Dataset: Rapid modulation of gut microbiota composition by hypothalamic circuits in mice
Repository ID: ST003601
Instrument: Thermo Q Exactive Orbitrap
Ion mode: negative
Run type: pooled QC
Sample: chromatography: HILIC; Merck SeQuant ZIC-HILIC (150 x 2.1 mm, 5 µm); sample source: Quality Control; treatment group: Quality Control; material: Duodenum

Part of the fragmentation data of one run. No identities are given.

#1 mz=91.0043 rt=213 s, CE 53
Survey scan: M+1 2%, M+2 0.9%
57.684 100
51.187 97
65.683 97
57.378 96
81.947 93
55.367 89

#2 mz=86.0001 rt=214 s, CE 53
86.000 100
66.088 7
67.747 7
65.627 6
56.803 6

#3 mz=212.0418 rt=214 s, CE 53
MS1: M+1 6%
61.988 100
145.536 3
113.054 3
92.298 3
99.661 3
201.708 3
71.419 3

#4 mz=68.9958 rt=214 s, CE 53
69.010 100
68.421 43

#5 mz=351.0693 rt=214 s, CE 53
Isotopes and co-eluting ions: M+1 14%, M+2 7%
128.037 100
58.030 87
195.128 87
313.741 86
91.991 81
171.803 72
96.940 62
54.892 55

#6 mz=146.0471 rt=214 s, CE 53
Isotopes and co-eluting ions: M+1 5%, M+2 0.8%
74.025 100
135.807 51
68.298 47
82.382 47
59.424 43

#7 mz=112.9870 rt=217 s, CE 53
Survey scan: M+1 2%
68.996 100
112.987 4
91.989 1

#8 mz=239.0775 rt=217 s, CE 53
91.992 100
161.574 58
119.451 56
125.534 55
75.927 50
56.270 50
81.608 50
51.695 43

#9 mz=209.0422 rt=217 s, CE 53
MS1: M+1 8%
61.988 100
146.048 6
84.046 4
135.051 4
50.072 3
58.988 3

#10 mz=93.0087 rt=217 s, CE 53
93.010 100
65.015 98
77.031 27
59.933 22

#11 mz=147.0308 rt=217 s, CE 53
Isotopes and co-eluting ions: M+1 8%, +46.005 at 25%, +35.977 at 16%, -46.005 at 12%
85.030 100
129.021 90
61.988 44
58.007 37

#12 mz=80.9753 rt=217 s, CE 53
71.914 100
67.509 90
67.674 89

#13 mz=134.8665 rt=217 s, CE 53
134.867 100
89.025 29
92.026 27
91.989 11
91.994 11
65.015 10

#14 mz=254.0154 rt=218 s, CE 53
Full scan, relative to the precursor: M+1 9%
61.988 100
155.971 5
51.062 5
56.065 5

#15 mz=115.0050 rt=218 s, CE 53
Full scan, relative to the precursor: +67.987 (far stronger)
91.990 100
91.995 46
71.014 26
68.996 24
92.958 22

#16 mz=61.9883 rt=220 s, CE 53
61.988 100

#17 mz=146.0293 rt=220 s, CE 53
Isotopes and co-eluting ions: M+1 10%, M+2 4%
129.021 100
85.030 87
91.994 51
91.988 42
57.034 32
80.097 24
68.946 24

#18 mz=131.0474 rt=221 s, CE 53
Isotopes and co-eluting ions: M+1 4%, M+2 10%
88.041 100
91.990 17
84.656 16
102.514 15
82.103 14
107.671 13
88.294 12
58.595 12
72.251 12
53.375 11
50.644 11
52.740 11

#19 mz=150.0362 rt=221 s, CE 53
91.993 100
106.006 97
127.093 72
95.976 68
96.986 66

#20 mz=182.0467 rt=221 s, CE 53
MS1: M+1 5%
91.988 100
91.995 80
108.047 66
138.058 51
98.073 38
145.167 37
61.988 36
159.157 35

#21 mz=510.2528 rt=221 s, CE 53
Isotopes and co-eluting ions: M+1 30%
79.958 100
510.254 55
91.991 19
80.966 10
93.941 8
222.157 7
145.062 7
302.075 7
111.057 6

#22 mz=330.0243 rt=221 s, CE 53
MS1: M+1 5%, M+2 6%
68.996 100
91.990 79
229.557 36
135.847 34
72.529 33
89.748 33
140.760 32
53.093 29

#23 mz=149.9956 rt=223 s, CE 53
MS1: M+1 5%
149.996 100
106.006 72
76.262 32
106.806 31
100.032 31
107.624 31
80.601 26
51.243 26
53.660 25

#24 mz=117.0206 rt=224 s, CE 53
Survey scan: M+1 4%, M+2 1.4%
73.030 100
117.021 32
99.010 6
109.101 4
93.108 4
60.073 4
91.904 3
58.902 3
63.035 3

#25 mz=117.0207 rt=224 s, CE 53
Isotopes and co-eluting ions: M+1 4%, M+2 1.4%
91.991 100
86.721 62
86.133 57
82.971 51
53.712 51
63.743 47
64.219 45
65.312 45
51.634 43
50.306 43

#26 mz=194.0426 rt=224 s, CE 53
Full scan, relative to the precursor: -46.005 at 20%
61.988 100
91.993 12
72.057 9
91.988 8
107.051 8
60.910 6

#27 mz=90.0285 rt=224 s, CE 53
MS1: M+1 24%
90.029 100
63.234 37
86.686 36
51.405 33

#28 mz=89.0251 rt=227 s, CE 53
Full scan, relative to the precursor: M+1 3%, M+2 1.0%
89.025 100
71.014 3
87.009 2
75.964 1
53.043 1

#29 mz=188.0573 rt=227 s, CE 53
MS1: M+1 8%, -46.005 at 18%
102.058 100
128.037 82
59.014 70
91.993 44
150.179 32
188.059 32

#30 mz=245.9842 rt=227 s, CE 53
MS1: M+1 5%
61.988 100
53.674 8
119.389 7
71.325 7
53.420 6
70.123 6

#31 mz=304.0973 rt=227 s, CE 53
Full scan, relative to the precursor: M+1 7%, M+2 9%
91.988 100
91.995 76
98.290 27
69.641 25
64.475 21

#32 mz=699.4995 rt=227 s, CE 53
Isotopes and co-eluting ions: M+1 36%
78.959 100
91.990 13
699.496 10
244.192 8
283.264 8
228.032 7

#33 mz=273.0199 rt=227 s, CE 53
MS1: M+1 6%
68.996 100
91.994 70
91.988 67
202.077 38
260.164 32
182.889 32
144.810 32
59.886 28

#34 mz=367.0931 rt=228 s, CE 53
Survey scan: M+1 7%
68.996 100
61.988 71
332.855 53
231.256 49
104.068 49
238.071 47
229.010 44
298.281 42
91.991 40
75.099 39

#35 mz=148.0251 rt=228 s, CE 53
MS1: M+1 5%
91.991 100
96.536 82
61.783 79
86.454 72
109.713 69
87.590 69
64.500 66
63.745 65
50.503 63

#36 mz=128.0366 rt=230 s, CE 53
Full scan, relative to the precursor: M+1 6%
91.991 100
128.037 78
78.968 24
65.954 21
79.013 18

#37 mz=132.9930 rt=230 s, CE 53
68.996 100
112.988 13
84.901 12
92.100 10

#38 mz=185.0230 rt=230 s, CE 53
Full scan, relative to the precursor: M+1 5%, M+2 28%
68.996 100
91.992 72
63.008 52
130.081 49

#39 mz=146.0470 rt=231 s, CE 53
91.994 100
74.025 67
91.987 58
131.873 34
95.089 33
75.108 30

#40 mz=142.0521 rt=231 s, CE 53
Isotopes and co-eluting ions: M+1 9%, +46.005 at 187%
100.041 100
91.992 99

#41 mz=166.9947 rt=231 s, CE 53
91.993 100
68.996 82
132.999 54
57.004 44

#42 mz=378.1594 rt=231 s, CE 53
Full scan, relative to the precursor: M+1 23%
79.958 100
91.992 45
304.123 26
71.006 15
340.694 15

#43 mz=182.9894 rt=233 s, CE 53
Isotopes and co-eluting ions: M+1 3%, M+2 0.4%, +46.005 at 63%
68.996 100
112.987 24

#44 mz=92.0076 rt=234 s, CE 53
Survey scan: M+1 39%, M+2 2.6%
78.456 100
57.242 82

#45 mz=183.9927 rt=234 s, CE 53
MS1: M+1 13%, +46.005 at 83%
68.996 100
69.999 45
113.990 26
112.987 12
91.991 7
155.204 6
135.136 5
64.085 5
68.884 5

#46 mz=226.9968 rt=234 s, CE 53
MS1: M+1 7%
91.991 100
131.608 78
211.672 77
153.050 74
124.922 71
70.358 71
144.536 68
55.231 67
55.349 66
179.389 65
56.159 64
51.399 55

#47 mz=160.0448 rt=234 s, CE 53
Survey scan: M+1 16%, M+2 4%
91.991 100
95.123 96
112.006 85
60.833 82
55.699 69

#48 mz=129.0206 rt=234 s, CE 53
84.944 100
104.981 60
74.564 50
58.661 50
111.855 48
50.642 45
50.312 44

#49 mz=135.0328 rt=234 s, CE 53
92.026 100
89.025 82
91.992 50
65.014 43
103.086 43

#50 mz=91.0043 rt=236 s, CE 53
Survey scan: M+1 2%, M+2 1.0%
56.695 100
68.984 99
64.041 99

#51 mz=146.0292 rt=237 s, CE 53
91.990 100
120.150 58
71.529 54
58.288 54
50.260 50
